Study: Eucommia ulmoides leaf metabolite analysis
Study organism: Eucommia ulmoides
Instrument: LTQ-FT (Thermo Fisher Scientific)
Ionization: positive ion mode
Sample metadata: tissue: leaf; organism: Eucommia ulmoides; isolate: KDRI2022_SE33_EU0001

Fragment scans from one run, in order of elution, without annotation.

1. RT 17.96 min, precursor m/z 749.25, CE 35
339.39:72.5 374.77:96.1 377.15:100.0 420.26:17.0 434.97:22.8 469.30:16.5 518.25:38.3 541.41:26.0 559.40:22.2 572.16:35.3 587.06:38.2 607.41:19.1 608.38:18.8 611.22:61.7 617.61:63.4 627.19:36.7 646.22:27.9 687.69:35.3 689.23:45.5 704.34:16.8 705.70:20.0 731.27:60.2

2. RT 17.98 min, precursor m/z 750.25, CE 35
325.04:9.8 339.14:7.6 356.82:28.8 374.02:7.3 374.75:100.0 375.88:9.8 447.20:12.5 500.70:6.1 518.74:11.6 519.72:4.2 536.21:5.2 536.81:24.3 537.72:6.8 562.31:4.1 568.69:12.3 569.85:3.2 586.27:10.7 587.10:5.5 712.91:4.8 730.87:14.5 731.90:3.6

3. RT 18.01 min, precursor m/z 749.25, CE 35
356.95:34.2 374.73:53.5 376.60:26.8 393.23:33.1 407.01:41.5 412.97:31.4 489.34:23.9 519.17:12.8 534.16:39.5 536.71:38.8 577.54:17.2 611.35:71.4 616.12:21.8 627.93:36.0 651.26:20.3 669.30:22.3 688.14:18.3 694.10:75.0 703.46:13.7 720.27:11.6 731.31:100.0 735.14:15.3

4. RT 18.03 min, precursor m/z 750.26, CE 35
260.14:3.9 289.10:3.0 320.93:4.3 325.10:11.7 338.99:8.4 356.83:21.9 374.63:100.0 375.58:7.3 388.82:3.2 447.11:9.1 500.84:3.6 518.92:9.9 536.78:31.5 568.81:15.0 586.05:7.0 586.76:12.5 651.09:3.2 706.01:5.9 712.69:7.3 730.56:11.7

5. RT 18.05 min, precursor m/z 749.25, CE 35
247.42:22.4 288.43:21.5 296.31:26.2 339.13:48.2 357.26:33.1 374.68:50.3 375.38:31.5 432.93:23.5 471.22:21.6 523.36:23.0 535.11:31.0 537.09:50.0 540.29:60.2 586.71:33.9 628.27:100.0 634.28:26.0 653.23:36.2 660.45:59.1 663.40:49.2 667.58:34.5 703.38:61.3 713.38:36.0

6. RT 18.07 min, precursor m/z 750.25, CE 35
275.94:12.1 324.98:16.3 339.01:8.0 356.77:17.3 357.40:11.5 374.05:30.1 374.73:100.0 375.96:9.8 447.42:10.8 518.61:21.9 519.26:13.5 536.62:33.0 537.93:17.5 569.08:21.1 585.64:9.5 586.61:31.6 661.07:9.5 672.59:14.4 703.14:8.7 730.58:9.0 732.33:13.2 733.00:8.2

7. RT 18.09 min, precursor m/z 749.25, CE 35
279.11:19.2 324.83:14.4 374.09:38.0 374.86:19.5 419.24:22.2 454.36:18.7 464.58:42.7 471.35:35.7 481.69:22.7 561.55:42.8 592.09:17.8 594.88:15.9 603.79:27.5 689.50:13.5 699.15:100.0 703.24:17.5 730.94:69.1 732.21:19.2

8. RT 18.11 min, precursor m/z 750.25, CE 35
321.78:6.5 324.92:18.5 326.28:6.7 338.98:12.0 357.00:49.4 357.84:16.0 374.04:24.6 374.76:100.0 375.79:25.1 424.80:5.3 447.06:15.9 517.95:7.1 519.02:18.8 536.23:9.2 536.98:10.5 537.97:20.3 568.82:8.0 569.51:5.5 586.41:18.5 587.23:10.0 730.65:13.9 731.46:16.8

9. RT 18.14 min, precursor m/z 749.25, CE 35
325.17:62.9 357.20:22.7 374.95:83.2 424.80:11.9 518.56:16.6 536.81:18.1 550.99:9.9 561.70:33.4 593.41:58.7 607.57:10.4 611.30:9.2 646.90:27.6 700.73:22.0 705.50:27.3 713.00:16.6 722.50:46.9 730.64:100.0 731.40:36.3

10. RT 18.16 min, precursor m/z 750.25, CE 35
325.11:20.6 339.14:14.3 340.12:9.3 356.98:34.1 357.86:9.6 374.20:21.4 374.88:100.0 408.23:7.4 447.19:13.1 483.07:12.5 518.31:8.1 536.78:62.2 568.82:7.9 586.53:14.8 588.14:8.5 633.24:8.5 705.34:10.8 715.02:7.1 721.00:10.3 730.55:23.4 731.49:16.2 733.21:23.3

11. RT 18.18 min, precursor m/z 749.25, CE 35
261.96:26.7 365.13:20.6 372.18:49.0 374.30:41.7 448.09:35.2 485.49:61.1 491.18:14.6 536.92:39.7 565.22:56.7 574.09:15.6 587.44:96.7 591.10:26.5 592.28:88.4 607.49:22.8 615.23:27.8 651.04:33.9 661.68:100.0 689.56:30.4 703.22:75.7 713.14:30.7 731.28:99.4 732.27:15.8

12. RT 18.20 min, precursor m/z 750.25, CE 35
324.95:14.5 338.98:6.7 356.83:29.0 374.67:100.0 375.66:8.9 429.04:8.8 447.10:19.8 501.04:7.3 518.64:11.6 536.49:30.3 537.23:13.1 537.96:10.0 568.26:8.7 585.73:5.8 586.39:15.5 593.36:6.8 689.21:9.8 705.27:8.0 713.44:6.4 730.88:14.8 732.13:8.6 733.31:40.8

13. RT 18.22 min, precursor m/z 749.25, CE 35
359.28:12.5 373.25:13.0 374.69:19.9 377.27:16.2 419.26:15.1 446.36:30.0 457.48:11.1 557.22:26.3 564.86:20.0 569.60:11.8 587.21:13.1 591.94:9.6 616.54:12.2 633.44:10.9 648.83:15.5 651.34:29.0 703.37:24.0 705.38:14.9 709.23:11.6 713.29:12.6 719.45:11.1 731.26:100.0

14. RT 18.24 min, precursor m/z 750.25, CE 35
324.78:9.9 356.86:24.3 374.32:36.8 374.95:100.0 377.09:19.1 378.10:8.8 444.58:9.0 518.53:11.6 536.72:72.9 565.12:10.4 568.31:9.2 571.22:14.8 585.17:16.6 586.52:22.5 587.76:22.4 703.51:9.8 704.39:9.5 705.25:36.5 712.86:19.2 731.17:89.8 732.26:29.0 733.26:48.0

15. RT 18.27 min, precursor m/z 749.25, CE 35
270.19:6.3 355.20:9.4 356.19:8.3 358.47:6.2 373.01:10.9 374.26:11.5 375.15:36.3 377.25:17.9 463.28:9.6 471.46:6.3 536.93:6.6 586.61:10.1 587.79:10.5 592.05:27.2 593.31:7.8 609.23:13.9 611.22:7.3 641.75:10.5 683.39:7.3 689.29:13.6 703.21:17.9 731.24:100.0

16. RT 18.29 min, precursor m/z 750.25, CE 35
262.18:13.0 357.09:11.8 373.18:25.0 374.37:47.1 375.15:40.8 376.25:12.4 377.20:21.9 513.19:13.5 518.66:18.5 536.78:14.2 569.23:22.6 571.14:11.9 587.11:16.5 592.17:21.0 609.12:17.9 651.16:13.0 703.10:11.5 705.18:15.1 713.25:17.2 731.14:100.0 732.26:41.1 733.30:37.2

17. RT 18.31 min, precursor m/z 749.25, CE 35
261.07:13.3 262.18:14.6 263.14:13.4 355.15:54.1 356.07:20.8 357.22:18.6 373.19:85.7 374.14:65.1 375.13:60.0 432.87:12.7 464.34:13.5 568.31:14.5 578.36:11.7 587.21:21.4 591.12:21.7 592.22:14.5 651.30:13.4 703.35:16.7 712.36:14.8 713.19:12.0 730.32:61.8 731.31:100.0

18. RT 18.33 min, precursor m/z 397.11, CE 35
185.13:16.5 191.11:14.5 203.07:60.9 217.03:100.0 235.13:47.6 349.14:4.4 353.16:25.4 379.12:74.0

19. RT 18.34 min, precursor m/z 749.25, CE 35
260.92:27.6 262.12:17.4 355.06:25.3 356.14:20.0 357.08:21.1 373.14:96.6 374.16:86.2 375.10:52.4 433.10:22.8 444.31:30.7 569.24:15.9 578.41:22.1 587.45:35.1 592.30:19.1 596.52:14.3 609.09:32.9 703.32:20.7 708.58:19.1 712.34:22.6 713.32:19.7 730.47:80.1 731.30:100.0

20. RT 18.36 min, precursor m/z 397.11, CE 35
185.08:18.3 191.15:12.4 203.08:58.7 217.13:100.0 235.02:46.2 349.19:3.5 353.11:23.0 379.08:64.1

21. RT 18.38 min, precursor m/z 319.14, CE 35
157.16:100.0 185.07:7.7

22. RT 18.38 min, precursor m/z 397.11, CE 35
185.12:15.4 191.16:10.0 203.13:54.8 217.06:100.0 235.14:46.1 349.08:5.0 353.21:27.8 369.24:4.4 379.19:64.7

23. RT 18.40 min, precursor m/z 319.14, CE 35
157.10:100.0 185.06:4.8

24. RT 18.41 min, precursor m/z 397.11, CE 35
185.11:16.4 191.12:12.7 203.05:61.5 217.11:100.0 235.05:44.9 353.18:27.1 369.21:5.3 379.12:72.6

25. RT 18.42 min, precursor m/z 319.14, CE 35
157.15:100.0 185.18:4.8

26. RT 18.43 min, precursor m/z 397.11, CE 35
185.10:21.0 191.05:13.4 203.07:62.2 217.11:100.0 235.02:47.1 349.26:3.5 353.22:22.9 369.20:5.6 379.11:74.2

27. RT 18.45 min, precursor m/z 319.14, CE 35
157.10:100.0 158.10:4.2 185.14:5.9

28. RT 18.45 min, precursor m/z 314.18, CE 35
135.07:100.0 296.71:23.6

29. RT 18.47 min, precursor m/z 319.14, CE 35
157.10:100.0 185.14:4.7

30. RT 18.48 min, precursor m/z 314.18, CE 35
135.10:100.0 286.05:3.5 296.63:24.5

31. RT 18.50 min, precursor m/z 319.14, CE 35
157.13:100.0 185.11:6.4

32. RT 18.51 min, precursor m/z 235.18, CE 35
86.11:100.0

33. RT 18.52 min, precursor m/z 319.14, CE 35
157.15:100.0 185.09:6.9

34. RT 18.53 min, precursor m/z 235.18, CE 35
86.08:100.0

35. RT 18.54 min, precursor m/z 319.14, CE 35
157.15:100.0 185.03:6.2

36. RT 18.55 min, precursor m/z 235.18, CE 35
86.10:100.0

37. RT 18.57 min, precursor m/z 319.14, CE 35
157.15:100.0 165.07:7.7 175.06:3.5 185.14:5.2

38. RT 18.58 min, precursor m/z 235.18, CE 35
86.11:100.0

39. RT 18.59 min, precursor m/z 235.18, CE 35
86.10:100.0

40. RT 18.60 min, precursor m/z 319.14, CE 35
157.12:100.0 165.05:14.4 175.11:8.7 185.17:8.4 301.23:3.8

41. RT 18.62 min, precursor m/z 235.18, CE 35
86.18:100.0

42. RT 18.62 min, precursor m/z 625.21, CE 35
351.20:5.3 363.12:4.2 381.20:3.6 413.25:5.4 463.18:100.0 505.20:6.5 535.12:6.5 577.23:3.3 595.23:6.0 607.24:14.5

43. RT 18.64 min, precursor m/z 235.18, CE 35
86.09:100.0

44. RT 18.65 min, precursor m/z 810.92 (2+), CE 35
308.18:5.6 665.88:14.9 666.61:12.5 679.81:53.3 680.50:46.6 722.46:17.1 723.09:10.5 727.66:7.8 736.38:100.0 737.03:82.6 788.10:30.7 789.01:5.5 793.24:13.9 794.11:5.4 801.61:7.2 994.49:7.0 1065.47:12.5 1066.50:6.0 1164.54:31.2 1165.57:15.9 1221.57:13.8 1222.59:8.1

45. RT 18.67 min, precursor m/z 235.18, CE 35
86.09:100.0

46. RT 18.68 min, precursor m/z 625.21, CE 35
351.22:4.1 363.19:4.2 381.13:3.5 413.37:4.8 463.19:100.0 505.19:6.5 535.17:5.8 595.22:6.4 607.27:15.2

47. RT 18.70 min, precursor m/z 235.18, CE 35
86.12:100.0

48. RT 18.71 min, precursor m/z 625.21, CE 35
351.10:5.5 363.18:4.0 381.25:3.7 413.34:6.1 463.17:100.0 464.21:4.1 505.28:6.6 535.17:6.2 577.20:3.1 595.18:6.9 607.24:16.2

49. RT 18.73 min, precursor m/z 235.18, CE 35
86.10:100.0

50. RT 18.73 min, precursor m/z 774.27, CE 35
319.09:63.9 337.02:30.1 397.15:66.1 480.99:34.8 499.23:49.2 558.05:29.2 558.82:85.7 576.37:24.8 577.02:65.0 582.28:8.3 593.38:22.9 594.12:35.4 599.22:10.9 600.31:16.8 611.32:8.9 643.26:20.7 720.14:25.7 720.83:100.0 729.96:10.2 738.40:38.6 739.12:19.4 756.45:26.2

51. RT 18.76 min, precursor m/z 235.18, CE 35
86.11:100.0

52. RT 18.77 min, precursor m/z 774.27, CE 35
319.14:64.2 337.07:39.1 379.12:11.8 396.92:59.0 399.20:9.0 419.09:12.5 481.12:31.4 498.39:13.4 499.28:38.6 557.51:9.1 558.79:100.0 576.91:62.6 593.32:32.6 594.28:23.9 599.18:20.1 600.26:15.3 675.12:10.8 720.81:83.0 738.43:38.4 739.13:12.8 755.66:15.1 756.48:16.7

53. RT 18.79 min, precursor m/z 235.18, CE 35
86.11:100.0

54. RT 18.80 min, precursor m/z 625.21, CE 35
351.11:4.0 363.17:3.7 381.25:3.4 413.30:3.1 463.19:100.0 464.18:3.3 505.19:6.0 535.21:6.7 577.24:3.3 595.21:6.3 607.25:12.5

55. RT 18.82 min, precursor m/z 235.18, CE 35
86.10:100.0

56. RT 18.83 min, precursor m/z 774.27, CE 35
319.06:54.3 336.98:26.3 354.88:8.9 379.16:12.3 397.04:63.6 399.22:9.0 415.00:9.7 481.24:22.2 499.09:25.0 558.15:20.4 558.85:100.0 576.71:83.0 585.41:10.0 586.35:11.4 593.23:25.4 594.22:9.6 599.29:12.6 720.84:85.9 738.47:36.6 739.07:18.6 755.03:13.3 756.19:15.3

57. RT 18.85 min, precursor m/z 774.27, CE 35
319.11:54.7 336.94:22.5 379.13:14.3 396.55:16.2 397.16:44.9 399.15:14.6 414.96:7.8 479.04:9.0 481.24:44.2 499.07:25.6 558.18:22.4 558.87:100.0 576.26:7.4 576.96:58.9 585.90:28.5 593.15:13.9 594.14:13.3 600.29:6.1 721.03:85.5 738.43:22.3 739.11:16.4 756.26:15.7

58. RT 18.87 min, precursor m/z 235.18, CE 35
86.10:100.0 214.31:3.1

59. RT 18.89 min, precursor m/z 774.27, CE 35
319.14:57.7 337.01:24.1 379.11:12.5 396.91:56.6 398.10:8.1 414.91:7.1 479.34:9.1 481.28:24.7 499.07:28.1 558.07:13.6 558.81:100.0 576.78:55.2 586.04:13.3 593.10:7.5 594.16:13.0 661.12:6.1 720.37:13.2 721.04:59.5 737.50:5.3 738.27:9.1 738.96:19.3 756.39:11.6

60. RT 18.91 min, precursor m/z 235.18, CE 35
86.09:100.0

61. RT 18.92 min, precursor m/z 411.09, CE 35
185.11:35.7 203.04:36.0 205.12:10.8 231.10:28.9 249.05:100.0 367.16:15.8 393.14:12.3

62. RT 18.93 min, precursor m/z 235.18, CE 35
86.09:100.0

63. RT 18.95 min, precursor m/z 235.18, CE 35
86.07:100.0
